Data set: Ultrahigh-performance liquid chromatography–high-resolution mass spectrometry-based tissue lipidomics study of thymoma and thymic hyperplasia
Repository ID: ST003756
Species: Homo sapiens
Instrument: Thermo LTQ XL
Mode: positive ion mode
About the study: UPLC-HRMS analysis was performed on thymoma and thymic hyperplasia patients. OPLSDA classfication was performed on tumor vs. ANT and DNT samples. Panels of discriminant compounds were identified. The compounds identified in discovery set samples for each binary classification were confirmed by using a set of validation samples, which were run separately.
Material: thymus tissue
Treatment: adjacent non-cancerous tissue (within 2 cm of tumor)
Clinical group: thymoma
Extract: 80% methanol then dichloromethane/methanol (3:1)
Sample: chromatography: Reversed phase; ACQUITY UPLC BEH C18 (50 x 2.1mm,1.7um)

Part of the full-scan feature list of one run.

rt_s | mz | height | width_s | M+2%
12 | 429.419 | 7.2e3 | 8 | -
13 | 384.329 | 5.6e3 | 22 | -
18 | 452.384 | 1.2e4 | 25 | -
19 | 330.337 | 2.2e4 | 21 | -
21 | 429.419 | 8.7e3 | 9 | -
24 | 332.331 | 1.9e4 | 13 | -
25 | 358.368 | 3.9e4 | 15 | -
25 | 412.378 | 1.1e4 | 11 | -
25 | 368.425 | 7.6e3 | 12 | -
25 | 356.352 | 7.4e3 | 21 | -
26 | 382.332 | 1.6e4 | 13 | -
26 | 429.423 | 5.3e3 | 9 | -
27 | 767.686 | 1.5e4 | 4 | -
27 | 769.397 | 1.2e4 | 4 | -
27 | 675.674 | 1.0e4 | 5 | -
28 | 606.369 | 1.1e4 | 8 | -
29 | 150.113 | 5.0e4 | 3 | -
29 | 650.394 | 1.6e4 | 6 | -
29 | 729.424 | 1.2e4 | 9 | -
29 | 694.419 | 8.2e3 | 5 | -
29 | 628.381 | 8.2e3 | 5 | -
29 | 716.435 | 8.1e3 | 5 | -
30 | 393.209 | 7.0e4 | 5 | -
30 | 160.133 | 6.5e4 | 6 | -
30 | 476.305 | 5.0e4 | 6 | -
30 | 218.139 | 4.3e4 | 6 | -
30 | 106.086 | 3.0e4 | 5 | -
30 | 437.234 | 2.7e4 | 4 | -
30 | 729.411 | 2.5e4 | 7 | -
30 | 520.330 | 2.4e4 | 7 | -
30 | 389.256 | 2.3e4 | 6 | -
30 | 202.180 | 2.0e4 | 6 | -
30 | 120.102 | 1.7e4 | 6 | -
30 | 248.149 | 1.6e4 | 4 | -
30 | 476.312 | 1.6e4 | 5 | -
30 | 199.986 | 1.6e4 | 9 | -
30 | 241.154 | 1.4e4 | 6 | -
30 | 564.356 | 1.3e4 | 6 | -
30 | 133.080 | 1.1e4 | 6 | -
30 | 672.909 | 8.1e3 | 4 | -
31 | 182.081 | 5.8e4 | 6 | -
31 | 181.097 | 4.3e4 | 5 | -
31 | 143.048 | 4.2e4 | 5 | -
31 | 148.004 | 3.6e4 | 4 | -
31 | 239.149 | 3.3e4 | 7 | -
31 | 422.308 | 3.3e4 | 6 | -
31 | 146.118 | 2.8e4 | 6 | -
31 | 432.286 | 2.7e4 | 9 | -
31 | 393.214 | 2.3e4 | 5 | -
31 | 169.986 | 2.2e4 | 5 | -
31 | 173.079 | 2.2e4 | 5 | -
31 | 162.116 | 2.1e4 | 5 | -
31 | 162.109 | 1.8e4 | 5 | -
31 | 347.204 | 1.7e4 | 5 | -
31 | 321.199 | 1.7e4 | 4 | -
31 | 154.072 | 1.5e4 | 5 | -
31 | 246.171 | 1.4e4 | 6 | -
31 | 232.154 | 1.3e4 | 6 | -
31 | 283.175 | 1.3e4 | 5 | -
31 | 585.285 | 1.2e4 | 4 | -
31 | 194.138 | 1.1e4 | 6 | -
31 | 169.059 | 1.0e4 | 5 | -
31 | 157.170 | 8.5e3 | 4 | -
31 | 608.382 | 7.2e3 | 7 | -
31 | 140.068 | 6.3e4 | 4 | -
31 | 497.234 | 4.8e4 | 6 | -
31 | 172.094 | 3.3e4 | 3 | -
31 | 453.215 | 3.1e4 | 5 | -
31 | 541.260 | 2.3e4 | 7 | -
31 | 139.050 | 2.2e4 | 5 | -
31 | 289.162 | 1.5e4 | 5 | -
31 | 184.094 | 1.3e4 | 4 | -
31 | 205.097 | 1.3e4 | 9 | -
31 | 303.178 | 1.2e4 | 4 | -
31 | 229.155 | 1.2e4 | 5 | -
31 | 130.097 | 1.2e4 | 6 | -
31 | 328.233 | 1.0e4 | 7 | -
31 | 168.123 | 9.2e3 | 8 | -
31 | 151.096 | 7.0e3 | 4 | -
32 | 195.123 | 5.0e4 | 6 | -
32 | 150.058 | 4.7e4 | 7 | -
32 | 174.938 | 4.4e4 | 5 | -
32 | 112.895 | 4.1e4 | 5 | -
32 | 172.133 | 3.5e4 | 4 | -
32 | 306.264 | 2.6e4 | 6 | -
32 | 189.052 | 2.4e4 | 4 | -
32 | 212.149 | 2.2e4 | 7 | -
32 | 190.912 | 1.9e4 | 4 | -
32 | 292.181 | 1.8e4 | 5 | -
32 | 133.060 | 1.7e4 | 12 | -
32 | 273.167 | 1.5e4 | 4 | -
32 | 291.121 | 1.4e4 | 4 | -
32 | 121.974 | 1.2e4 | 5 | -
32 | 258.110 | 1.1e4 | 7 | -
33 | 120.065 | 6.9e4 | 7 | -
33 | 122.924 | 4.7e4 | 6 | -
33 | 100.075 | 4.6e4 | 5 | -
33 | 233.079 | 4.2e4 | 4 | -
33 | 812.326 | 3.1e4 | 4 | -
33 | 114.091 | 2.2e4 | 5 | -
33 | 305.136 | 2.0e4 | 5 | -
33 | 250.178 | 1.6e4 | 4 | -
33 | 284.238 | 1.3e4 | 5 | -
33 | 404.192 | 1.2e4 | 4 | -
33 | 163.978 | 9.8e3 | 4 | -
34 | 773.505 | 5.4e4 | 5 | -
34 | 854.609 | 3.7e4 | 4 | -
34 | 266.153 | 3.6e4 | 5 | -
34 | 106.049 | 2.9e4 | 7 | -
34 | 214.180 | 1.3e4 | 7 | -
34 | 338.322 | 1.1e4 | 7 | -
34 | 257.179 | 9.0e3 | 8 | -
35 | 432.208 | 2.4e4 | 9 | -
35 | 530.273 | 1.8e4 | 4 | -
35 | 338.333 | 1.8e4 | 6 | -
35 | 435.332 | 1.2e4 | 9 | -
35 | 823.364 | 1.0e4 | 5 | -
36 | 1143.788 | 5.4e4 | 5 | -
36 | 394.277 | 4.1e4 | 4 | -
36 | 649.541 | 3.5e4 | 6 | -
36 | 641.535 | 3.3e4 | 8 | -
36 | 851.394 | 3.0e4 | 6 | -
36 | 715.531 | 2.9e4 | 6 | -
36 | 334.295 | 2.5e4 | 10 | -
36 | 770.557 | 2.5e4 | 7 | -
36 | 818.408 | 2.5e4 | 5 | -
36 | 444.307 | 2.4e4 | 4 | -
36 | 829.436 | 2.3e4 | 6 | -
36 | 682.428 | 2.1e4 | 5 | -
36 | 286.144 | 2.1e4 | 5 | -
36 | 444.097 | 2.0e4 | 5 | -
36 | 546.304 | 1.9e4 | 5 | -
36 | 302.166 | 1.3e4 | 8 | -
36 | 241.585 | 1.3e4 | 6 | -
36 | 463.363 | 1.1e4 | 8 | -
36 | 524.822 | 1.1e4 | 9 | -
37 | 198.115 | 7.0e4 | 6 | -
37 | 406.352 | 6.8e4 | 5 | -
37 | 400.281 | 5.4e4 | 5 | -
37 | 275.284 | 5.1e4 | 8 | -
37 | 199.987 | 4.7e4 | 5 | -
37 | 660.445 | 3.6e4 | 7 | -
37 | 754.485 | 3.2e4 | 4 | -
37 | 273.494 | 3.1e4 | 6 | -
37 | 796.582 | 2.8e4 | 8 | -
37 | 770.472 | 2.7e4 | 4 | -
37 | 488.300 | 1.6e4 | 9 | -
37 | 198.195 | 1.5e4 | 11 | -
37 | 104.070 | 1.5e4 | 17 | -
37 | 792.451 | 1.3e4 | 13 | -
37 | 755.743 | 8.8e3 | 7 | -
38 | 1024.777 | 5.6e4 | 5 | 36
38 | 393.306 | 5.2e4 | 5 | -
38 | 199.990 | 4.8e4 | 5 | -
38 | 770.457 | 4.6e4 | 4 | -
38 | 244.264 | 3.0e4 | 9 | -
38 | 799.949 | 2.5e4 | 11 | -
38 | 108.061 | 2.0e4 | 8 | -
38 | 453.190 | 1.9e4 | 8 | -
38 | 198.033 | 1.2e4 | 13 | -
38 | 113.293 | 1.1e4 | 5 | -
38 | 256.256 | 1.1e4 | 9 | -
38 | 260.258 | 8.9e3 | 6 | -
39 | 693.550 | 6.9e4 | 6 | -
39 | 605.497 | 6.0e4 | 7 | -
39 | 644.450 | 5.8e4 | 6 | -
39 | 377.261 | 5.1e4 | 8 | -
39 | 275.273 | 4.3e4 | 5 | -
39 | 393.264 | 3.4e4 | 10 | -
39 | 422.328 | 3.1e4 | 9 | -
39 | 453.157 | 2.9e4 | 9 | -
39 | 102.091 | 2.2e4 | 12 | -
39 | 732.502 | 2.1e4 | 7 | -
39 | 555.525 | 1.9e4 | 4 | -
39 | 642.538 | 1.8e4 | 7 | -
39 | 751.509 | 1.7e4 | 6 | -
39 | 521.308 | 1.6e4 | 7 | -
39 | 265.087 | 1.3e4 | 7 | -
39 | 198.117 | 6.1e4 | 4 | -
39 | 266.285 | 4.4e4 | 11 | -
39 | 432.211 | 3.0e4 | 8 | -
39 | 116.052 | 2.6e4 | 7 | -
39 | 483.247 | 2.5e4 | 10 | -
39 | 477.281 | 1.9e4 | 7 | -
39 | 291.272 | 1.9e4 | 12 | -
39 | 600.424 | 1.9e4 | 5 | -
39 | 364.334 | 1.4e4 | 4 | -
40 | 274.300 | 6.3e4 | 4 | -
40 | 432.261 | 3.6e4 | 6 | -
40 | 605.506 | 3.2e4 | 7 | -
40 | 500.378 | 3.1e4 | 7 | -
40 | 312.159 | 2.9e4 | 8 | -
40 | 432.269 | 2.6e4 | 9 | -
40 | 453.146 | 1.6e4 | 7 | -
40 | 422.309 | 1.4e4 | 14 | -
40 | 391.289 | 1.2e4 | 15 | -
40 | 188.176 | 1.2e4 | 13 | -
40 | 135.080 | 9.8e3 | 6 | -
40 | 241.589 | 9.1e3 | 10 | -
40 | 631.413 | 8.6e3 | 4 | -
41 | 199.133 | 5.9e4 | 8 | -
41 | 147.113 | 5.3e4 | 16 | -
41 | 175.119 | 4.6e4 | 22 | -
41 | 216.160 | 4.1e4 | 10 | -
41 | 544.403 | 2.8e4 | 7 | -
41 | 433.255 | 2.4e4 | 12 | -
41 | 697.451 | 2.0e4 | 5 | -
41 | 297.059 | 2.0e4 | 4 | -
41 | 373.255 | 1.6e4 | 6 | -
41 | 588.429 | 1.4e4 | 6 | -
41 | 763.492 | 1.3e4 | 7 | -
41 | 665.534 | 1.2e4 | 4 | -
41 | 302.172 | 9.0e3 | 7 | -
41 | 434.383 | 8.9e3 | 4 | -
42 | 198.113 | 4.6e4 | 3 | -
42 | 397.269 | 4.6e4 | 7 | -
42 | 456.352 | 4.3e4 | 7 | -
42 | 389.229 | 4.3e4 | 7 | -
42 | 285.204 | 3.9e4 | 5 | -
42 | 720.453 | 3.2e4 | 5 | -
42 | 668.072 | 2.7e4 | 6 | -
42 | 719.466 | 2.3e4 | 4 | -
42 | 741.479 | 1.7e4 | 9 | -
42 | 675.440 | 1.7e4 | 6 | -
42 | 409.280 | 1.6e4 | 8 | -
42 | 699.525 | 1.3e4 | 4 | -
42 | 257.152 | 1.2e4 | 4 | -
42 | 668.082 | 8.8e3 | 8 | -
43 | 219.196 | 6.2e4 | 4 | -
43 | 199.991 | 2.4e4 | 8 | -
43 | 294.243 | 2.2e4 | 8 | -
43 | 294.206 | 1.7e4 | 5 | -
43 | 664.159 | 1.5e4 | 11 | -
43 | 716.506 | 1.3e4 | 4 | -
43 | 677.555 | 1.2e4 | 4 | -
43 | 227.164 | 1.1e4 | 17 | -
43 | 200.237 | 1.1e4 | 7 | -
43 | 270.244 | 8.6e3 | 7 | -
43 | 435.156 | 6.3e3 | 4 | -
43 | 286.238 | 5.8e3 | 5 | -
44 | 553.311 | 4.1e4 | 5 | -
44 | 620.443 | 2.7e4 | 5 | -
44 | 341.243 | 2.1e4 | 4 | -
44 | 397.200 | 2.1e4 | 7 | -
44 | 328.357 | 1.8e4 | 5 | -
44 | 664.461 | 1.6e4 | 5 | -
44 | 597.338 | 1.4e4 | 5 | -
44 | 156.077 | 1.4e4 | 14 | -
44 | 385.269 | 1.2e4 | 7 | -
45 | 334.214 | 4.2e4 | 6 | -
45 | 314.342 | 3.6e4 | 7 | -
45 | 338.290 | 2.1e4 | 6 | -
45 | 294.264 | 1.6e4 | 5 | -
45 | 286.274 | 1.6e4 | 7 | -
45 | 572.435 | 1.5e4 | 6 | -
45 | 619.161 | 1.5e4 | 9 | -
45 | 269.248 | 1.3e4 | 6 | -
45 | 616.461 | 1.2e4 | 5 | -
45 | 272.296 | 1.2e4 | 8 | -
45 | 245.175 | 9.6e3 | 5 | -
45 | 660.487 | 8.6e3 | 4 | -
46 | 301.142 | 4.9e4 | 6 | -
46 | 322.259 | 3.8e4 | 5 | -
46 | 620.434 | 3.7e4 | 7 | -
46 | 528.408 | 2.5e4 | 5 | -
46 | 366.284 | 2.1e4 | 6 | -
46 | 449.286 | 1.9e4 | 6 | -
46 | 265.144 | 1.8e4 | 5 | -
46 | 678.212 | 1.8e4 | 8 | -
46 | 267.172 | 1.8e4 | 5 | -
46 | 318.240 | 1.7e4 | 5 | -
46 | 526.290 | 1.6e4 | 11 | -
46 | 650.473 | 1.4e4 | 6 | -
46 | 564.293 | 1.2e4 | 5 | -
46 | 516.388 | 1.1e4 | 5 | -
46 | 589.503 | 1.1e4 | 5 | -
46 | 404.213 | 1.0e4 | 6 | -
47 | 341.316 | 6.1e4 | 6 | -
47 | 274.268 | 5.2e4 | 3 | -
47 | 377.209 | 4.1e4 | 5 | -
47 | 258.280 | 3.7e4 | 5 | -
47 | 484.383 | 3.7e4 | 5 | -
47 | 472.362 | 3.7e4 | 5 | -
47 | 405.260 | 3.4e4 | 5 | -
47 | 232.206 | 2.5e4 | 6 | -
47 | 259.191 | 2.3e4 | 5 | -
47 | 404.354 | 1.8e4 | 5 | -
47 | 506.251 | 1.6e4 | 6 | -
47 | 406.137 | 1.5e4 | 5 | -
47 | 392.315 | 1.2e4 | 5 | -
47 | 370.332 | 1.1e4 | 6 | -
47 | 438.341 | 1.0e4 | 12 | -
47 | 672.486 | 9.1e3 | 4 | -
47 | 658.471 | 8.3e3 | 5 | -
47 | 312.253 | 7.4e3 | 5 | -
47 | 766.528 | 7.0e3 | 5 | -
47 | 366.300 | 6.4e3 | 5 | -
47 | 530.366 | 6.3e3 | 4 | -
48 | 428.336 | 5.8e4 | 6 | -
48 | 354.337 | 4.2e4 | 6 | -
48 | 440.357 | 3.8e4 | 5 | -
48 | 324.217 | 3.6e4 | 6 | -
48 | 584.434 | 3.1e4 | 5 | -
48 | 389.111 | 2.9e4 | 5 | -
48 | 373.235 | 2.8e4 | 5 | -
48 | 606.448 | 2.3e4 | 6 | -
48 | 628.462 | 2.3e4 | 6 | -
48 | 384.356 | 1.8e4 | 35 | -
48 | 361.235 | 1.8e4 | 4 | -
48 | 357.261 | 1.6e4 | 5 | -
48 | 383.279 | 1.6e4 | 6 | -
48 | 424.341 | 1.2e4 | 5 | -
48 | 678.475 | 1.2e4 | 5 | -
48 | 398.362 | 1.1e4 | 8 | -
48 | 638.518 | 9.7e3 | 5 | -
48 | 722.501 | 9.0e3 | 5 | -
48 | 614.947 | 8.7e3 | 5 | -
48 | 384.311 | 6.4e4 | 5 | -
48 | 335.279 | 5.0e4 | 5 | -
48 | 544.338 | 4.6e4 | 6 | -
48 | 634.451 | 1.6e4 | 5 | -
48 | 403.231 | 1.5e4 | 4 | -
48 | 590.424 | 1.5e4 | 6 | -
48 | 592.432 | 1.5e4 | 6 | -
48 | 498.398 | 1.3e4 | 4 | -
48 | 590.348 | 1.1e4 | 6 | -
48 | 486.341 | 9.1e3 | 5 | -
48 | 1018.760 | 9.1e3 | 5 | -
48 | 372.347 | 8.6e3 | 11 | -
48 | 636.457 | 7.8e3 | 5 | -
48 | 314.305 | 6.0e3 | 15 | -
48 | 594.493 | 5.8e3 | 6 | -
49 | 540.409 | 4.8e4 | 6 | -
49 | 313.235 | 4.6e4 | 6 | -
49 | 562.318 | 4.2e4 | 6 | -
49 | 198.111 | 2.5e4 | 12 | -
49 | 548.407 | 1.9e4 | 6 | -
49 | 930.706 | 1.8e4 | 6 | -
49 | 546.399 | 1.3e4 | 6 | -
49 | 320.256 | 1.2e4 | 11 | -
49 | 974.733 | 1.2e4 | 6 | -
49 | 637.415 | 1.1e4 | 5 | -
49 | 368.315 | 1.0e4 | 8 | -
49 | 534.285 | 9.9e3 | 8 | -
49 | 530.285 | 8.6e3 | 5 | -
49 | 574.317 | 7.6e3 | 6 | -
49 | 350.305 | 6.1e3 | 12 | -
50 | 496.383 | 5.3e4 | 6 | -
50 | 518.395 | 4.8e4 | 6 | -
50 | 444.403 | 3.9e4 | 5 | -
50 | 562.421 | 3.6e4 | 6 | -
50 | 474.370 | 3.4e4 | 6 | -
50 | 287.222 | 3.4e4 | 6 | -
50 | 324.290 | 2.7e4 | 7 | -
50 | 304.249 | 2.7e4 | 6 | -
50 | 502.372 | 2.1e4 | 6 | -
50 | 504.380 | 1.9e4 | 6 | -
50 | 454.373 | 1.8e4 | 6 | -
50 | 544.346 | 1.8e4 | 6 | -
50 | 570.420 | 1.5e4 | 8 | -
50 | 614.445 | 1.3e4 | 5 | -
50 | 458.346 | 1.2e4 | 6 | -
50 | 442.314 | 1.1e4 | 5 | -
50 | 280.137 | 1.0e4 | 6 | -
50 | 528.308 | 7.1e3 | 7 | -
50 | 258.243 | 6.4e3 | 4 | -
50 | 443.289 | 5.3e3 | 5 | -
51 | 452.357 | 3.9e4 | 6 | -
51 | 366.321 | 3.7e4 | 7 | -
51 | 410.347 | 2.7e4 | 5 | -
51 | 798.627 | 2.4e4 | 6 | -
51 | 430.344 | 2.3e4 | 6 | -
51 | 886.680 | 2.3e4 | 6 | -
51 | 644.493 | 2.3e4 | 6 | -
51 | 526.393 | 2.0e4 | 6 | -
51 | 842.653 | 2.0e4 | 6 | -
51 | 531.272 | 1.8e4 | 8 | -
51 | 460.354 | 1.4e4 | 6 | -
51 | 172.133 | 1.3e4 | 9 | -
51 | 276.232 | 1.3e4 | 10 | -
51 | 631.608 | 1.0e4 | 6 | -
51 | 523.243 | 9.7e3 | 6 | -
51 | 273.494 | 9.0e3 | 14 | -
51 | 338.329 | 9.0e3 | 10 | -
51 | 252.233 | 8.9e3 | 6 | -
51 | 462.413 | 8.4e3 | 5 | -
51 | 946.702 | 7.3e3 | 5 | -
51 | 581.388 | 6.6e3 | 5 | -
52 | 556.440 | 3.3e4 | 6 | -
52 | 286.311 | 3.2e4 | 6 | -
52 | 576.330 | 3.0e4 | 6 | -
52 | 600.466 | 2.6e4 | 6 | -
52 | 532.528 | 2.5e4 | 4 | -
52 | 350.290 | 2.4e4 | 6 | -
52 | 482.368 | 1.8e4 | 14 | -
52 | 296.331 | 1.8e4 | 7 | -
52 | 688.518 | 1.2e4 | 8 | -
52 | 842.668 | 1.1e4 | 6 | -
52 | 581.398 | 1.0e4 | 11 | -
52 | 342.336 | 9.7e3 | 6 | -
